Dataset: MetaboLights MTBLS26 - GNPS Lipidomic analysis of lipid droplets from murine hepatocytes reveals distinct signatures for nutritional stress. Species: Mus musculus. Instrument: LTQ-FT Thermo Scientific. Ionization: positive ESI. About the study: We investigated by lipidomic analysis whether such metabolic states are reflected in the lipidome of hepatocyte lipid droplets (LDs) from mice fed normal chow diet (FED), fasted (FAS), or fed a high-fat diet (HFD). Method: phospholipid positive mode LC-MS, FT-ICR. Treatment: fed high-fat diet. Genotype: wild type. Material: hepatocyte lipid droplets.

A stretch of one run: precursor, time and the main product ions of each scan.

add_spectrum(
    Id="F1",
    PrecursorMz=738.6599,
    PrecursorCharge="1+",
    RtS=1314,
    ms2=[(465.327,1.000),(577.422,0.921),(439.298,0.500),(721.338,0.100)]
)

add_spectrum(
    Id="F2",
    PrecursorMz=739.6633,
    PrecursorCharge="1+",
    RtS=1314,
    ms2=[(465.306,1.000),(577.479,0.892),(439.322,0.556),(578.448,0.533),(466.275,0.502),(440.333,0.203),(721.429,0.106),(722.472,0.083)]
)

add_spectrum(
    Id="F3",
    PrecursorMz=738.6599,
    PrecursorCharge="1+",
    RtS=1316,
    ms2=[(465.327,1.000),(577.452,0.902),(439.303,0.485),(721.463,0.102),(576.946,0.031)]
)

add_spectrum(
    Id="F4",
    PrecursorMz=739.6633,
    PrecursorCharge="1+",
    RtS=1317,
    ms2=[(465.295,1.000),(577.444,0.831),(439.312,0.525),(578.470,0.394),(466.281,0.373),(440.334,0.171),(721.394,0.097),(722.308,0.061)]
)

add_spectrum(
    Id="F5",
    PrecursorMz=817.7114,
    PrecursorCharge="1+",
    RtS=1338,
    ms2=[(799.542,1.000),(575.400,0.589),(549.440,0.458),(545.423,0.289),(573.418,0.288),(547.406,0.241),(495.372,0.230),(543.337,0.223),(521.383,0.195),(519.296,0.171),(571.382,0.169),(781.583,0.161),(601.473,0.148),(517.316,0.129),(800.513,0.127),(577.487,0.107),(599.418,0.091),(287.190,0.062),(515.357,0.057),(655.490,0.053),(576.491,0.047),(550.418,0.042)]
)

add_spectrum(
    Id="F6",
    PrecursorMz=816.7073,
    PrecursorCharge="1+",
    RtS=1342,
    ms2=[(799.522,1.000),(549.401,0.863),(575.437,0.630),(495.336,0.397),(543.366,0.309),(545.382,0.295),(573.440,0.239),(547.369,0.237),(577.434,0.222),(781.461,0.195),(521.382,0.174),(519.306,0.156),(571.362,0.148),(601.429,0.144),(517.442,0.109),(287.211,0.077),(515.440,0.077),(599.459,0.070),(313.286,0.063),(627.410,0.054),(655.444,0.045),(269.205,0.041)]
)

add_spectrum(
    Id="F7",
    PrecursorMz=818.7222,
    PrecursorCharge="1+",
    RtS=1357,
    ms2=[(547.395,1.000),(573.424,0.423),(801.524,0.409),(521.367,0.295),(575.431,0.194),(550.412,0.192),(545.391,0.168),(519.378,0.131),(549.413,0.130),(601.429,0.105),(800.546,0.103),(783.605,0.081),(578.419,0.074),(544.491,0.047),(577.444,0.042),(551.432,0.041),(576.449,0.037),(496.366,0.036),(495.426,0.026),(782.532,0.024),(548.443,0.023),(311.307,0.022)]
)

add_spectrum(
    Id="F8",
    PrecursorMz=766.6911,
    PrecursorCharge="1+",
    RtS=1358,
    ms2=[(465.339,1.000),(605.447,0.930),(467.341,0.804),(493.336,0.643),(577.457,0.502),(749.432,0.166),(466.399,0.087),(604.484,0.081),(439.294,0.048),(495.399,0.042),(521.357,0.042),(549.502,0.038),(748.586,0.025)]
)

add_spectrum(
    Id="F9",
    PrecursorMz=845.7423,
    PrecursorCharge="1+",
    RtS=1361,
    ms2=[(828.540,1.000),(574.424,0.884),(573.392,0.633),(548.414,0.364),(547.484,0.217),(600.408,0.159),(810.559,0.138),(599.445,0.086),(576.490,0.082),(829.042,0.067),(546.372,0.064),(575.459,0.054),(827.489,0.053),(545.446,0.053),(577.369,0.050),(578.483,0.049),(572.481,0.039),(602.471,0.033),(550.317,0.031),(571.582,0.030)]
)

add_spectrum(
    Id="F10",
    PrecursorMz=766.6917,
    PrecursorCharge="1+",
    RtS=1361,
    ms2=[(465.336,1.000),(605.454,0.984),(467.359,0.852),(493.326,0.633),(577.430,0.533),(749.455,0.160),(439.240,0.060),(604.480,0.057),(466.373,0.055),(521.350,0.043),(549.362,0.039),(495.307,0.033)]
)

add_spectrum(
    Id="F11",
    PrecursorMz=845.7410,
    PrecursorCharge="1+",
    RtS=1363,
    ms2=[(828.572,1.000),(574.407,0.990),(573.433,0.673),(548.399,0.309),(547.457,0.271),(827.602,0.201),(810.507,0.143),(600.408,0.110),(572.428,0.077),(576.468,0.076),(599.409,0.066),(546.568,0.059),(575.432,0.059),(545.403,0.047),(602.575,0.043),(571.376,0.038),(550.446,0.029),(601.432,0.028),(577.419,0.023),(809.485,0.023),(311.179,0.021)]
)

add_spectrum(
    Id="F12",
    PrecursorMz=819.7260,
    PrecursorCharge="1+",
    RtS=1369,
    ms2=[(547.398,1.000),(573.431,0.442),(801.502,0.420),(521.411,0.333),(545.395,0.233),(575.414,0.232),(548.428,0.162),(519.345,0.122),(802.541,0.105),(601.445,0.092),(549.439,0.086),(574.498,0.084),(783.569,0.060),(522.409,0.048),(546.394,0.044),(576.461,0.039),(520.410,0.020)]
)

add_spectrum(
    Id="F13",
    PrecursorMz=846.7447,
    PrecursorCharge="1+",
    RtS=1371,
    ms2=[(829.584,1.000),(574.305,0.745),(575.559,0.354),(600.446,0.310),(548.483,0.302),(549.510,0.245),(573.520,0.144),(829.004,0.107),(345.383,0.091),(577.564,0.090),(547.436,0.088),(576.498,0.086),(592.434,0.075),(597.717,0.054),(591.288,0.051),(603.545,0.049),(601.448,0.041),(572.627,0.032),(614.353,0.032),(317.249,0.021),(550.213,0.021)]
)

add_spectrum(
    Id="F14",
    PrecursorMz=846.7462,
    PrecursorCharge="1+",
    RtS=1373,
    ms2=[(829.573,1.000),(574.376,0.762),(575.132,0.595),(575.706,0.448),(549.409,0.395),(261.165,0.295),(548.517,0.285),(702.533,0.273),(573.530,0.271),(547.404,0.243),(551.523,0.198),(339.265,0.192),(572.385,0.185),(576.594,0.141),(811.299,0.108),(601.610,0.092),(550.731,0.083),(350.152,0.068),(571.629,0.039),(205.836,0.022)]
)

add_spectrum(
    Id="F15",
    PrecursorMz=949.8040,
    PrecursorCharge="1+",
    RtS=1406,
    ms2=[(932.954,1.000),(601.449,0.836),(650.666,0.704),(652.403,0.703),(602.312,0.632),(932.416,0.622),(626.636,0.578),(914.828,0.536),(342.214,0.449),(678.845,0.413),(488.720,0.378),(628.533,0.360),(337.334,0.333),(792.679,0.326),(630.512,0.308),(677.225,0.284),(530.531,0.263),(645.308,0.250),(602.895,0.240),(931.727,0.227),(862.463,0.199),(541.423,0.162)]
)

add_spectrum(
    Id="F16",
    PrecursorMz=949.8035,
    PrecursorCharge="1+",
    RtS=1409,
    ms2=[(932.516,1.000),(914.550,0.126),(571.129,0.117),(339.161,0.109),(322.173,0.101),(576.703,0.100),(261.249,0.096),(575.393,0.096),(652.469,0.094),(650.760,0.090),(650.230,0.084),(628.428,0.076),(654.394,0.072),(810.990,0.067),(601.015,0.063),(602.571,0.063),(388.420,0.062),(933.260,0.059),(676.667,0.055),(630.396,0.052),(615.502,0.046),(319.360,0.043)]
)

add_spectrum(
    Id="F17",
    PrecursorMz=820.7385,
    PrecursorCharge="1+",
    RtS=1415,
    ms2=[(549.387,1.000),(547.423,0.652),(575.411,0.432),(521.375,0.285),(803.476,0.161),(523.419,0.160),(577.442,0.091),(603.450,0.028)]
)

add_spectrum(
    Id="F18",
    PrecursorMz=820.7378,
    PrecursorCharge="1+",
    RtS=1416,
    ms2=[(549.405,1.000),(547.416,0.629),(575.405,0.421),(521.383,0.276),(523.401,0.173),(803.558,0.132),(577.469,0.070),(802.943,0.039),(603.384,0.022)]
)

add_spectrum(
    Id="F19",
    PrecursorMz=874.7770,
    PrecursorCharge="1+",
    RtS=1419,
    ms2=[(857.622,1.000),(575.459,0.187),(603.440,0.181),(577.455,0.176),(576.471,0.170),(601.477,0.169),(602.472,0.153),(574.435,0.130),(600.464,0.117),(839.631,0.099),(856.878,0.055),(573.425,0.042)]
)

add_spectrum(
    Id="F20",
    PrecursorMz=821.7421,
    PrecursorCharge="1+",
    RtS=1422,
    ms2=[(549.395,1.000),(547.417,0.629),(575.398,0.449),(521.384,0.256),(523.429,0.180),(803.484,0.134),(577.437,0.086),(550.416,0.073),(548.435,0.051),(576.370,0.036),(603.428,0.023)]
)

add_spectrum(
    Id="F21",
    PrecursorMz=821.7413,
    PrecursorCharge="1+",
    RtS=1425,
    ms2=[(549.408,1.000),(547.393,0.657),(575.394,0.411),(521.420,0.276),(523.437,0.195),(803.500,0.163),(577.442,0.098),(550.416,0.053),(548.422,0.041),(576.525,0.025),(603.447,0.022),(575.906,0.022)]
)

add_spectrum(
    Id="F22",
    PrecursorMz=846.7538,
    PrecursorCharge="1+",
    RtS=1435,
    ms2=[(575.418,1.000),(573.393,0.654),(829.575,0.399),(549.367,0.362),(547.432,0.219),(601.434,0.140),(811.586,0.079),(577.419,0.066),(313.342,0.022)]
)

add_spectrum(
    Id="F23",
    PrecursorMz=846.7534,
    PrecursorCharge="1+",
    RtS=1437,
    ms2=[(575.397,1.000),(573.430,0.688),(829.538,0.399),(549.405,0.362),(547.370,0.253),(601.461,0.143),(577.453,0.078),(811.595,0.076),(313.189,0.026)]
)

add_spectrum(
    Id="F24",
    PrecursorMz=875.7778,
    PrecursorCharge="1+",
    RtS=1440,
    ms2=[(858.596,1.000),(602.438,0.195),(576.433,0.192),(603.447,0.161),(577.466,0.148),(604.448,0.147),(575.456,0.129),(601.417,0.128),(840.572,0.125),(578.406,0.122),(574.379,0.073),(579.539,0.053),(600.428,0.046),(857.734,0.039)]
)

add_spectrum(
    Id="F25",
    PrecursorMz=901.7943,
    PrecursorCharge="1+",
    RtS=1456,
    ms2=[(884.609,1.000),(579.390,0.241),(578.409,0.202),(601.469,0.163),(580.398,0.160),(602.442,0.122),(628.515,0.114),(866.577,0.111),(627.414,0.101),(577.438,0.098),(603.432,0.075),(604.399,0.074),(576.456,0.060),(600.553,0.057),(606.516,0.042),(605.421,0.039),(645.505,0.038),(630.438,0.031),(883.716,0.029),(288.340,0.027),(626.448,0.027),(315.289,0.022)]
)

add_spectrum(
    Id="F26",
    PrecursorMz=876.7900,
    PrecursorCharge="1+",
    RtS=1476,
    ms2=[(859.597,1.000),(603.472,0.681),(577.439,0.618),(576.439,0.530),(602.489,0.489),(579.456,0.284),(578.449,0.253),(605.481,0.199),(604.477,0.166),(575.425,0.140),(841.678,0.130),(601.550,0.128),(858.740,0.030)]
)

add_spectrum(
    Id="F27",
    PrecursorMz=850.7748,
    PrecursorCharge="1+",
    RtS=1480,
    ms2=[(576.588,1.000),(577.544,0.715),(579.426,0.440),(578.543,0.390),(550.451,0.334),(551.597,0.320),(575.566,0.235),(552.715,0.141),(833.635,0.127),(549.180,0.103),(605.676,0.062),(245.053,0.046),(549.730,0.044),(339.275,0.042),(566.636,0.028)]
)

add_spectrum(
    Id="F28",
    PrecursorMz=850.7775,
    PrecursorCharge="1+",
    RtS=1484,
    ms2=[(577.499,1.000),(551.446,0.725),(579.472,0.627),(576.499,0.594),(578.503,0.530),(550.486,0.514),(833.332,0.301),(552.253,0.115),(575.278,0.111),(604.735,0.088),(549.568,0.078),(548.749,0.074),(525.456,0.051),(815.785,0.045),(605.420,0.042),(264.752,0.032)]
)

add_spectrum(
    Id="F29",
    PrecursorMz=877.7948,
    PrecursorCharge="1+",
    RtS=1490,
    ms2=[(860.587,1.000),(603.438,0.784),(577.482,0.618),(578.416,0.507),(604.380,0.474),(576.504,0.306),(605.469,0.303),(579.605,0.268),(602.512,0.170),(842.689,0.151),(606.533,0.141),(580.404,0.123),(575.405,0.118),(601.578,0.072),(621.542,0.031),(265.298,0.023),(290.263,0.020)]
)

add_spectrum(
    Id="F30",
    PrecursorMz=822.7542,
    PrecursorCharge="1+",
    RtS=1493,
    ms2=[(549.374,1.000),(551.332,0.366),(577.408,0.285),(523.391,0.267),(805.462,0.075)]
)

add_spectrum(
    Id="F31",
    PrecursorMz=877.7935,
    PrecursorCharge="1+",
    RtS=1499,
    ms2=[(860.607,1.000),(603.442,0.618),(578.497,0.611),(577.450,0.574),(604.410,0.569),(579.493,0.315),(602.501,0.283),(576.478,0.266),(580.529,0.258),(605.463,0.202),(842.577,0.152),(606.433,0.130),(575.146,0.067),(859.579,0.036),(601.545,0.031),(336.291,0.029),(313.270,0.028),(263.153,0.023),(312.253,0.021),(575.929,0.020)]
)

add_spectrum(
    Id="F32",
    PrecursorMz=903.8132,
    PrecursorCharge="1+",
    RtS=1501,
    ms2=[(886.693,1.000),(603.567,0.752),(604.526,0.521),(602.492,0.258),(606.529,0.252),(605.395,0.152),(868.882,0.078),(578.378,0.070),(647.461,0.070),(631.913,0.060),(630.552,0.056),(601.501,0.048),(577.547,0.043),(268.320,0.042),(629.816,0.042),(597.591,0.041),(339.370,0.037),(866.771,0.023),(621.141,0.022),(367.221,0.021)]
)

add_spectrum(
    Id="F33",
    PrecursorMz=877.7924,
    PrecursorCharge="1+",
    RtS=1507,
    ms2=[(860.575,1.000),(577.426,0.880),(603.472,0.797),(578.460,0.790),(604.526,0.778),(602.546,0.697),(576.405,0.371),(579.448,0.370),(580.514,0.350),(605.561,0.328),(606.463,0.230),(842.839,0.123),(601.526,0.101),(575.350,0.099),(319.304,0.054),(592.103,0.035),(597.698,0.028),(859.595,0.026),(842.147,0.025),(343.336,0.025),(380.269,0.025),(400.146,0.021)]
)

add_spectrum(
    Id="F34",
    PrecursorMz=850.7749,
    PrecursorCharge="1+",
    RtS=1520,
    ms2=[(577.409,1.000),(576.326,0.619),(578.493,0.433),(550.754,0.312),(579.481,0.270),(551.549,0.249),(833.753,0.162),(815.664,0.138),(605.472,0.113),(575.368,0.101),(552.994,0.097),(549.644,0.087),(552.339,0.044)]
)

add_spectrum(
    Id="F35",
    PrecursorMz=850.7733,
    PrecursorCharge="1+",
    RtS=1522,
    ms2=[(577.350,1.000),(551.406,0.717),(576.406,0.673),(833.570,0.420),(579.405,0.403),(578.623,0.401),(575.572,0.269),(550.130,0.267),(578.055,0.204),(553.338,0.129),(552.535,0.115),(603.810,0.090),(605.224,0.069),(511.968,0.058),(550.705,0.057),(297.979,0.056),(315.217,0.041)]
)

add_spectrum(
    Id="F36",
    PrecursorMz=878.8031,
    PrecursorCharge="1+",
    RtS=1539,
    ms2=[(579.438,1.000),(578.466,0.898),(605.460,0.574),(604.514,0.481),(861.429,0.284),(577.460,0.233),(603.455,0.182),(861.938,0.045),(602.943,0.035),(606.495,0.032),(580.462,0.030),(622.353,0.020)]
)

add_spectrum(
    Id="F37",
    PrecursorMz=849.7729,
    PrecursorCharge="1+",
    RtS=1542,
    ms2=[(576.309,1.000),(575.304,0.618),(578.523,0.460),(550.485,0.441),(832.614,0.391),(549.552,0.353),(552.260,0.293),(604.797,0.187),(577.528,0.167),(551.538,0.164),(604.267,0.053)]
)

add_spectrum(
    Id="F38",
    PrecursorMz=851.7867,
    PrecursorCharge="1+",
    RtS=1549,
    ms2=[(578.402,1.000),(577.446,0.270),(552.416,0.145),(551.487,0.138),(834.735,0.094),(595.614,0.029)]
)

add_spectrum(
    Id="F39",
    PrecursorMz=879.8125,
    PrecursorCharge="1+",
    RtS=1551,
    ms2=[(579.385,1.000),(580.531,0.697),(605.475,0.660),(578.478,0.528),(862.705,0.444),(606.556,0.419),(604.451,0.299),(577.361,0.185),(623.591,0.095),(597.576,0.085),(603.511,0.058),(601.606,0.038),(599.139,0.033),(844.359,0.031),(599.733,0.026),(575.462,0.025)]
)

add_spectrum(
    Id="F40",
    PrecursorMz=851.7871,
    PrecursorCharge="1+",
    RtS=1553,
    ms2=[(578.419,1.000),(552.438,0.445),(551.464,0.321),(577.504,0.302),(834.425,0.123),(550.438,0.112),(576.986,0.051),(579.243,0.026)]
)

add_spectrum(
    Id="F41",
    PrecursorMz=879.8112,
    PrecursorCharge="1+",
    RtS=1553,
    ms2=[(580.482,1.000),(579.454,0.886),(605.549,0.667),(578.528,0.608),(606.442,0.585),(862.750,0.437),(604.439,0.382),(597.501,0.140),(577.477,0.120),(862.007,0.117),(603.377,0.102),(623.506,0.063),(596.930,0.038),(599.362,0.030),(844.845,0.029),(575.067,0.022)]
)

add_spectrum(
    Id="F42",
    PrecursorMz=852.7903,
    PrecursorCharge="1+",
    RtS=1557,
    ms2=[(579.472,1.000),(578.481,0.883),(553.410,0.309),(552.385,0.249),(577.477,0.223),(835.357,0.138),(551.456,0.063),(835.922,0.049)]
)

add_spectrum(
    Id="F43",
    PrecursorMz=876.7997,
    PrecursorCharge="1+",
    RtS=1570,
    ms2=[(577.433,1.000),(603.431,0.618),(859.448,0.227),(575.477,0.021)]
)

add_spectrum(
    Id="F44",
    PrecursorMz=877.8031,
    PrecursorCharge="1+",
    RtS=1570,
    ms2=[(578.460,1.000),(577.454,0.908),(604.449,0.598),(603.469,0.508),(860.532,0.226),(859.575,0.054)]
)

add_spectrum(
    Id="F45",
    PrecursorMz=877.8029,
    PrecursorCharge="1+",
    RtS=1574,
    ms2=[(578.415,1.000),(577.418,0.656),(604.439,0.627),(603.459,0.357),(860.599,0.237),(859.813,0.076)]
)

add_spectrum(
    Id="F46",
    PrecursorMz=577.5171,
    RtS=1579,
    ms2=[(265.188,1.000),(239.081,0.280),(247.221,0.279),(313.352,0.150),(321.225,0.126),(503.374,0.103),(135.098,0.101),(149.105,0.090),(165.148,0.074),(151.084,0.069),(163.198,0.067),(177.095,0.051),(137.123,0.048),(153.131,0.038),(521.451,0.030),(285.183,0.025),(237.071,0.022),(297.346,0.020)]
)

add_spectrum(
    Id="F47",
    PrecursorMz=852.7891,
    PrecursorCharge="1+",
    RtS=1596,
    ms2=[(579.480,1.000),(578.447,0.769),(553.561,0.261),(552.399,0.224),(835.424,0.128),(577.309,0.107),(551.404,0.030)]
)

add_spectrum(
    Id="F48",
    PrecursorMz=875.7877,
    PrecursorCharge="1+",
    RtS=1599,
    ms2=[(858.808,1.000),(602.526,0.543),(576.557,0.399),(575.395,0.255),(601.666,0.209),(604.426,0.123),(577.335,0.113),(857.965,0.105),(579.016,0.104),(840.547,0.090),(637.729,0.082),(592.408,0.073),(578.356,0.067),(605.961,0.065),(600.598,0.041),(618.678,0.040),(530.508,0.036),(603.545,0.020)]
)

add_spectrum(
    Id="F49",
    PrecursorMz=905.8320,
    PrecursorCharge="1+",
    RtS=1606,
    ms2=[(606.455,1.000),(632.623,0.757),(578.430,0.583),(605.422,0.561),(577.530,0.555),(888.553,0.382),(631.436,0.375),(623.524,0.303),(603.507,0.182),(604.419,0.119),(625.436,0.084),(649.546,0.060),(599.490,0.053),(601.400,0.051),(557.633,0.032),(887.578,0.029),(633.760,0.026),(647.521,0.026),(600.469,0.025),(598.873,0.025),(651.402,0.024),(624.515,0.023)]
)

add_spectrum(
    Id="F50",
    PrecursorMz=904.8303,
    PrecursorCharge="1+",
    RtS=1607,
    ms2=[(605.476,1.000),(577.425,0.881),(631.481,0.857),(603.497,0.477),(604.533,0.440),(887.600,0.275),(886.594,0.117),(630.537,0.079),(602.410,0.034),(578.555,0.034),(575.456,0.029),(606.535,0.026),(578.038,0.025),(629.426,0.024),(869.106,0.022),(579.475,0.022),(607.644,0.021)]
)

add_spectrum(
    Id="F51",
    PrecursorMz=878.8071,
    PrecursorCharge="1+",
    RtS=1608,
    ms2=[(579.465,1.000),(605.467,0.995),(578.487,0.675),(577.456,0.666),(604.486,0.400),(861.534,0.327),(603.434,0.116),(551.562,0.036)]
)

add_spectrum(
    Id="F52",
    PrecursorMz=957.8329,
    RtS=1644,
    ms2=[(940.758,1.000),(658.570,0.313),(657.441,0.246),(602.495,0.116),(632.635,0.096),(643.856,0.089),(922.853,0.086),(675.590,0.074),(772.496,0.072),(660.679,0.062),(656.777,0.054),(659.680,0.052),(684.636,0.036),(346.364,0.034),(341.364,0.032),(679.818,0.029)]
)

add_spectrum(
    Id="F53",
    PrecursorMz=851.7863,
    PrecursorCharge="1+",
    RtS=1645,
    ms2=[(578.440,1.000),(577.458,0.708),(552.426,0.282),(551.433,0.119),(834.502,0.087),(579.724,0.037),(550.594,0.031),(553.452,0.025),(550.028,0.024)]
)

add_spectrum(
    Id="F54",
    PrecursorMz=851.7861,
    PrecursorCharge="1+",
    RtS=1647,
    ms2=[(578.426,1.000),(577.386,0.678),(552.421,0.354),(551.431,0.183),(834.676,0.094),(549.139,0.031),(834.133,0.023),(524.746,0.022)]
)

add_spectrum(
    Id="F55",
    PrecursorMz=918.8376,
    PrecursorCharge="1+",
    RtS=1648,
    ms2=[(901.664,1.000),(619.458,0.995),(603.546,0.887),(645.548,0.744),(591.544,0.633),(617.570,0.375),(631.656,0.354),(605.546,0.317),(636.616,0.210),(575.644,0.163),(633.650,0.160),(533.313,0.116),(620.037,0.106),(563.581,0.078),(577.545,0.032)]
)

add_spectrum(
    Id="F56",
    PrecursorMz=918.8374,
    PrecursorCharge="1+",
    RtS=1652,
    ms2=[(619.535,1.000),(603.659,0.457),(591.526,0.443),(901.648,0.233),(617.471,0.204),(577.392,0.188),(645.068,0.126),(563.383,0.117),(621.539,0.103),(633.378,0.082),(575.297,0.063)]
)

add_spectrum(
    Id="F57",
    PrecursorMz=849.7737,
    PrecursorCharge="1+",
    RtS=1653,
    ms2=[(576.449,1.000),(550.406,0.776),(578.437,0.619),(577.497,0.377),(575.259,0.336),(832.596,0.176),(552.374,0.138),(549.196,0.133),(604.688,0.109),(814.807,0.049),(551.310,0.045),(603.613,0.044),(575.769,0.041)]
)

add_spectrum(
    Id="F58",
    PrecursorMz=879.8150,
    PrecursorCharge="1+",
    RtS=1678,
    ms2=[(579.499,1.000),(580.454,0.864),(606.529,0.857),(578.464,0.752),(605.465,0.657),(862.596,0.464),(597.388,0.417),(577.406,0.366),(604.421,0.279),(623.459,0.205),(625.499,0.162),(599.403,0.136),(601.371,0.099),(603.358,0.085),(576.304,0.055),(575.534,0.044),(552.612,0.036),(861.887,0.033),(863.783,0.022)]
)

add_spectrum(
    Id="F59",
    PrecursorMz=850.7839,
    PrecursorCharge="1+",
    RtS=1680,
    ms2=[(577.455,1.000),(551.418,0.374),(576.513,0.106),(833.531,0.092),(550.517,0.060),(578.437,0.056),(575.464,0.041),(549.361,0.038),(832.597,0.030),(552.507,0.023),(579.471,0.021)]
)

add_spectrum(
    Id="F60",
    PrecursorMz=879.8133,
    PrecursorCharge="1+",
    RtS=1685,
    ms2=[(606.483,1.000),(580.434,0.899),(578.475,0.896),(579.434,0.893),(605.443,0.686),(862.593,0.323),(577.459,0.311),(597.419,0.219),(623.374,0.219),(604.440,0.133),(599.497,0.070),(625.624,0.068),(603.521,0.058),(601.576,0.040),(552.632,0.039),(576.799,0.026),(552.092,0.023),(486.221,0.021)]
)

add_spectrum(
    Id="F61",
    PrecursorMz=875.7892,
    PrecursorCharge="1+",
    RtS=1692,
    ms2=[(858.781,1.000),(602.441,0.834),(576.535,0.769),(604.526,0.555),(840.765,0.374),(601.515,0.281),(575.406,0.263),(577.573,0.252),(578.703,0.174),(858.130,0.100),(603.412,0.067),(546.727,0.042),(560.455,0.039)]
)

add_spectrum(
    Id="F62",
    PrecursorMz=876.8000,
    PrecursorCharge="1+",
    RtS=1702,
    ms2=[(577.449,1.000),(603.443,0.609),(859.531,0.213)]
)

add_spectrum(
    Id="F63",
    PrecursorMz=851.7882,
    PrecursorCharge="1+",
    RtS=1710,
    ms2=[(578.570,1.000),(577.366,0.634),(552.528,0.361),(551.293,0.340),(577.994,0.235),(833.917,0.128),(580.206,0.115),(834.799,0.098),(606.391,0.023)]
)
